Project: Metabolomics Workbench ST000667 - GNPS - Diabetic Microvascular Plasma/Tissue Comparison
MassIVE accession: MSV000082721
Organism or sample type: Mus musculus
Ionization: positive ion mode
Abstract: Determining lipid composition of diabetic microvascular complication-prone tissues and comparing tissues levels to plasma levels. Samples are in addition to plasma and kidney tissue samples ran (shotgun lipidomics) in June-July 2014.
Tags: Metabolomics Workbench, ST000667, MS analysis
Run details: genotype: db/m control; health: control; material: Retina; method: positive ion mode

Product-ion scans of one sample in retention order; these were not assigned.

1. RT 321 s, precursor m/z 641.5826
59.0624: 14
116.9692: 5
195.0368: 28
253.0900: 9
371.0553: 31
389.0607: 13
429.1024: 5
447.1258: 3
447.4058: 2
519.4867: 5
520.4885: 45
521.4811: 5
521.5004: 7
521.5275: 4
545.5071: 4
547.5124: 6
565.0675: 4
565.0807: 9
641.5796: 100

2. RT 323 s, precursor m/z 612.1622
207.0311: 7
223.0625: 29
225.0421: 6
265.0226: 3
267.0015: 6
281.0501: 100
285.0067: 4
297.0814: 59
299.0604: 28
355.0692: 93
371.1045: 4
373.0781: 11
595.1328: 22
612.1606: 64

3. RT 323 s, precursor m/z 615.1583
207.0309: 22
223.0648: 17
224.0601: 39
226.0557: 33
281.0488: 66
282.0542: 52
283.0475: 80
284.0530: 100
297.0915: 13
298.0824: 57
299.0544: 22
299.0786: 72
300.0609: 31
300.0886: 54
355.0721: 34
356.0745: 98
357.0700: 66
358.0703: 48
375.0659: 35
598.1232: 19
598.1435: 28
615.1546: 56

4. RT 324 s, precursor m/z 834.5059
649.5172: 60
693.4871: 60
834.5128: 100

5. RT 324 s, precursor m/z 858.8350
519.4876: 100
673.5203: 19
800.5485: 2

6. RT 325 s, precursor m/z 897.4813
343.1906: 3
458.3939: 4
531.4844: 76
532.4868: 11
837.4240: 4
894.5726: 2
897.4791: 100

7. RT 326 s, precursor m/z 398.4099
59.0624: 100
340.3533: 43
381.3733: 5
398.4133: 35

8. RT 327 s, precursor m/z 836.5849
184.0736: 13
649.5193: 9
650.5202: 12
651.5266: 86
651.5683: 3
669.4890: 4
695.4929: 10
778.5363: 100

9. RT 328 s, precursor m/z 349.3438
59.0642: 3
128.9553: 11
155.1288: 3
229.9155: 11
265.9687: 16
307.9715: 17
307.9900: 13
349.3476: 100

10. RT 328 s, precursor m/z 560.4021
116.9667: 7
134.9805: 3
195.0357: 100
195.0601: 6
430.4169: 3
441.9856: 5
458.3895: 16
531.4758: 15
560.4000: 10

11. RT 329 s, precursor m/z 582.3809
217.0164: 100
217.0386: 4
463.9809: 18

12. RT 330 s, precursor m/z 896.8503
184.0748: 7
531.4875: 100
697.5040: 4
878.5632: 19
879.5686: 32
880.5848: 14

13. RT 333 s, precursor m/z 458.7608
86.1019: 2
162.9482: 3
180.9622: 3
367.1947: 100

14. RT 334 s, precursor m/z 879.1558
86.0981: 3
125.0002: 6
184.0737: 100
185.0757: 2
568.3389: 2
875.7504: 5

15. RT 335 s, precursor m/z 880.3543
125.0004: 5
184.0735: 100
185.0765: 17
186.0780: 3
695.4970: 2

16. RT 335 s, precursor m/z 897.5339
184.0723: 8
185.0751: 1
550.2596: 1
550.3270: 28
557.8503: 1
569.3049: 1
653.1864: 1
695.4921: 4
695.5289: 1
712.2519: 1
712.2755: 1
724.5381: 1
733.4122: 3
733.4368: 3
857.4404: 4
878.5707: 17
878.6204: 2
879.5686: 40
880.5757: 28
881.5820: 16
882.5770: 3
897.5392: 100

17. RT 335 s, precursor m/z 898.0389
184.0746: 2
367.1971: 1
386.1778: 1
491.2586: 1
550.2595: 2
550.3302: 20
551.3302: 6
695.5047: 2
696.4991: 2
724.5377: 1
733.4173: 3
733.9182: 3
878.5615: 10
878.6008: 2
879.5486: 2
879.5847: 4
880.5591: 5
880.5850: 4
881.5886: 4
882.5590: 2
882.6027: 2
898.0419: 100

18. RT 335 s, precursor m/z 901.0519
513.2379: 3
695.5031: 6
717.4825: 100
718.4816: 7
841.4756: 63
842.4796: 7
901.0499: 7

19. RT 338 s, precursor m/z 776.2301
149.0446: 1
207.0321: 1
221.0844: 1
223.0629: 9
266.9991: 6
281.0508: 18
285.0096: 2
297.0824: 8
299.0616: 5
341.0175: 17
355.0701: 51
359.0280: 4
371.1011: 51
389.1115: 3
415.0369: 4
429.0885: 27
445.1196: 30
503.1064: 19
519.1379: 7
725.1613: 1
741.1916: 21
776.2305: 100

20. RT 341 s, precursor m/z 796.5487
623.5010: 100
779.5215: 11
796.5472: 21

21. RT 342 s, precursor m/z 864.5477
170.0578: 2
184.0733: 5
354.2763: 3
385.2733: 3
675.5389: 2
695.4996: 92
805.5563: 6
806.5609: 40
864.5489: 100

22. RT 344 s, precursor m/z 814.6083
184.0734: 14
625.5117: 7
629.5396: 3
631.4622: 2
673.5047: 15
755.4554: 3
756.5506: 100
814.6048: 18

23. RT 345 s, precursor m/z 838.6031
695.5014: 12
696.5049: 26
697.5062: 100
780.5518: 6

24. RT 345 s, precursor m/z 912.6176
184.0738: 8
718.5974: 2
725.5512: 2
726.5554: 4
727.5571: 30
854.5645: 100

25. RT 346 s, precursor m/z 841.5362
184.0745: 6
185.0793: 2
387.2654: 2
625.5154: 5
625.5402: 2
652.5715: 2
697.5209: 2
698.4969: 18
698.5261: 9
699.5310: 21
700.5113: 39
700.5562: 3
782.5552: 16
782.5809: 2
783.5662: 56
802.5375: 2
824.5427: 5
824.5744: 6
836.5281: 3
841.5370: 100

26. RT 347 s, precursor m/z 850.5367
184.0740: 16
695.5010: 36
792.5510: 100

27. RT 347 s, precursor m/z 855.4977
184.0733: 100
185.0785: 19
367.1912: 8
503.1747: 6
503.1909: 13
577.5204: 21
578.5199: 93
644.2195: 10
695.4921: 31
695.5164: 17
796.4777: 9
836.5186: 12
838.5548: 25
852.8118: 13
855.4943: 57

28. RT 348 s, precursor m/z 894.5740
695.5021: 94
836.5169: 100
894.5724: 92

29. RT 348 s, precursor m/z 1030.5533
195.0350: 7
695.5001: 100
751.5682: 4
836.5176: 100
972.3704: 21
1030.5532: 67

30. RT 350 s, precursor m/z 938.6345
184.0738: 8
752.5660: 2
753.5718: 18
880.5822: 100

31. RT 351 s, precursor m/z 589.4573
59.0629: 20
123.1153: 1
195.0353: 2
201.0467: 1
395.0811: 1
516.4537: 1
589.4574: 100

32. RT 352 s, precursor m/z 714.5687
184.0728: 21
520.5054: 5
542.4876: 14
573.4849: 100
599.4954: 4
666.4808: 20
703.5693: 55
704.5756: 4
707.5458: 4

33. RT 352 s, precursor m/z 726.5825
532.4858: 3
542.4883: 12
543.4910: 57
666.4785: 12
667.4838: 100

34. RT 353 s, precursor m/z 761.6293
184.0731: 26
703.5721: 100
761.6225: 13

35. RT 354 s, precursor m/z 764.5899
184.0739: 17
623.4939: 2
706.5361: 100
764.5889: 15

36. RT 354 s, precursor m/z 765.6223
184.0735: 17
185.0766: 3
706.5356: 11
707.5396: 100

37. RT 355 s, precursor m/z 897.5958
184.0733: 19
697.5096: 5
698.5179: 25
703.5731: 100
838.5437: 5
839.5419: 32
897.5982: 55

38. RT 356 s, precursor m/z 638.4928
135.1219: 3
245.1921: 4
263.1966: 2
263.2142: 3
291.1993: 4
365.2332: 100
368.0085: 2
621.4741: 97
621.5114: 3
638.4955: 26

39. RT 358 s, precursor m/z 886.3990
119.0865: 3
341.1299: 4
365.2259: 3
395.2365: 7
459.2073: 5
539.1732: 2
555.1667: 3
633.2136: 10
673.2448: 8
751.2899: 18
791.3215: 12
866.5770: 4
869.3654: 100
870.6083: 6
870.8783: 3
871.0426: 6
871.1011: 3
871.2973: 11
871.5267: 9
871.7490: 6
871.9999: 2
886.3925: 8

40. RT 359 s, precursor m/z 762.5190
577.5173: 100
621.4864: 51
762.5190: 87

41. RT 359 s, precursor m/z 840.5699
651.5353: 3
652.5377: 3
653.5392: 16
654.5410: 11
655.5461: 29
697.5175: 6
698.5187: 17
699.5247: 100
782.5717: 2

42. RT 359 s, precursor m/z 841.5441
581.5441: 2
652.5226: 2
652.5403: 5
653.5225: 2
654.5430: 13
655.5463: 7
656.5303: 3
656.5510: 9
656.5795: 2
698.5181: 15
699.5253: 13
700.5281: 72
783.5556: 3
824.5592: 2
841.5471: 100

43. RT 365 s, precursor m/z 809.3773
86.0976: 2
125.0007: 4
184.0738: 100
185.0767: 29
186.0784: 13
805.9888: 2

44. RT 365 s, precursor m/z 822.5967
184.0735: 17
185.0709: 1
623.5005: 2
681.5074: 1
681.5440: 1
764.5560: 11
805.6226: 1
806.5673: 1
807.5947: 1
822.5966: 100

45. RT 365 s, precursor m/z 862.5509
398.2798: 3
623.5074: 3
677.5466: 100
802.4656: 4
862.5517: 94

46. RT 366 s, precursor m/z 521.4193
116.9678: 5
135.0434: 12
153.0531: 3
163.0434: 35
181.0409: 10
181.0517: 23
195.0414: 17
199.0634: 45
213.0777: 4
231.1673: 4
433.3282: 90
465.3337: 11
465.3592: 100
521.4142: 31
521.4257: 6

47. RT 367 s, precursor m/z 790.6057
184.0733: 16
369.3516: 6
649.5164: 5
732.5513: 100
790.5997: 23

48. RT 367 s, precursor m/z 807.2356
86.0981: 3
125.0004: 6
184.0737: 100
185.0764: 4
803.9741: 5

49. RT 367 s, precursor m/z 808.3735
86.0978: 2
125.0000: 5
184.0739: 100
185.0767: 21
186.0779: 5

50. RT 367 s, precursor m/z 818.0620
184.0736: 25
550.3270: 3
628.5397: 5
645.4822: 16
646.4888: 9
674.5227: 2
676.5265: 10
759.5796: 5
769.4773: 18
770.4783: 13
806.5685: 100
807.5701: 73
808.5710: 2
818.0597: 13

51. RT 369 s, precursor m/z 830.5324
184.0733: 24
478.3354: 4
625.5099: 9
628.5374: 7
645.4842: 19
646.4887: 28
647.4911: 83
671.5046: 9
769.4778: 12
770.4772: 22
771.4832: 100
795.4908: 6
806.5694: 44
807.5715: 7
808.5713: 7
809.5921: 4
813.5502: 6
828.5468: 50

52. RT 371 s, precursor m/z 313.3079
57.0722: 16
69.0741: 9
71.0834: 4
81.0663: 6
85.1038: 11
91.0557: 72
103.0822: 2
131.1060: 3
149.0264: 42
187.1675: 13
205.0866: 17
285.2765: 100
289.8062: 8
303.3148: 12
313.3114: 56

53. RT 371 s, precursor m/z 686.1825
207.0332: 6
209.0066: 2
223.0634: 21
225.0430: 3
266.9975: 8
281.0504: 34
285.0071: 5
297.0833: 13
299.0592: 11
341.0157: 9
355.0699: 100
359.0248: 2
371.1004: 58
373.0778: 8
429.0883: 27
447.0954: 4
669.1631: 4
686.1797: 92

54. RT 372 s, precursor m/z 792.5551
170.0569: 4
184.0730: 20
185.0770: 3
603.5323: 19
621.4808: 3
623.5013: 88
651.5241: 2
733.5612: 3
734.5597: 18
758.5441: 2
758.5810: 3
759.5799: 3
760.5699: 2
780.5551: 6
782.5704: 20
783.5699: 47
784.5724: 28
785.5776: 7
792.5555: 100

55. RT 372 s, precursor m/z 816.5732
184.0733: 19
627.5337: 17
675.5244: 2
758.5677: 100
782.5685: 15
783.5703: 9

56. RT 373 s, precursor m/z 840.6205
184.0735: 12
655.5529: 3
782.5676: 100
840.6198: 13

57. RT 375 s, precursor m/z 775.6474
184.0724: 25
313.2738: 5
354.2798: 5
385.2693: 2
623.5026: 40
717.5857: 100
775.6398: 12

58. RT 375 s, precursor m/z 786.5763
164.0092: 7
184.0737: 13
185.0775: 6
186.0778: 5
623.5060: 14
645.4841: 100
663.4935: 5
743.4608: 61
783.9700: 3

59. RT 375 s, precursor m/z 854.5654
283.0481: 4
343.0149: 7
355.0692: 13
356.0722: 12
357.0677: 24
358.0691: 9
359.0668: 8
371.0966: 8
372.1014: 10
373.0983: 14
374.1032: 5
375.0968: 5
431.0885: 10
432.0894: 4
445.1207: 4
447.1156: 10
448.1196: 6
505.1073: 4
671.4992: 15
795.5000: 19
819.2110: 20
854.5679: 100

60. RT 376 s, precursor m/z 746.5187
184.0720: 100
185.0730: 3
277.2544: 6
362.2440: 10
364.2644: 19
383.2591: 51
385.2692: 10
506.2652: 6
605.4819: 16
605.5061: 6
744.1114: 8

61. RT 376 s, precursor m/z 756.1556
146.9811: 3
184.0739: 69
560.5211: 64
561.5261: 100
562.5270: 20
572.4635: 15
615.5201: 21
615.5436: 5
696.4702: 5

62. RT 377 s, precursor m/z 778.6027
184.0735: 37
623.5029: 100
720.5541: 96
776.0592: 4

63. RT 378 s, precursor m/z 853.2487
184.0764: 4
281.0492: 3
341.0198: 5
343.0133: 3
355.0698: 13
356.0730: 13
357.0703: 16
358.0672: 9
371.1033: 11
372.1039: 10
373.1028: 10
374.1042: 7
429.0952: 6
430.0894: 5
431.0870: 10
445.1192: 5
446.1163: 7
447.1113: 5
448.1216: 7
522.1366: 5
818.2117: 20
853.2468: 100
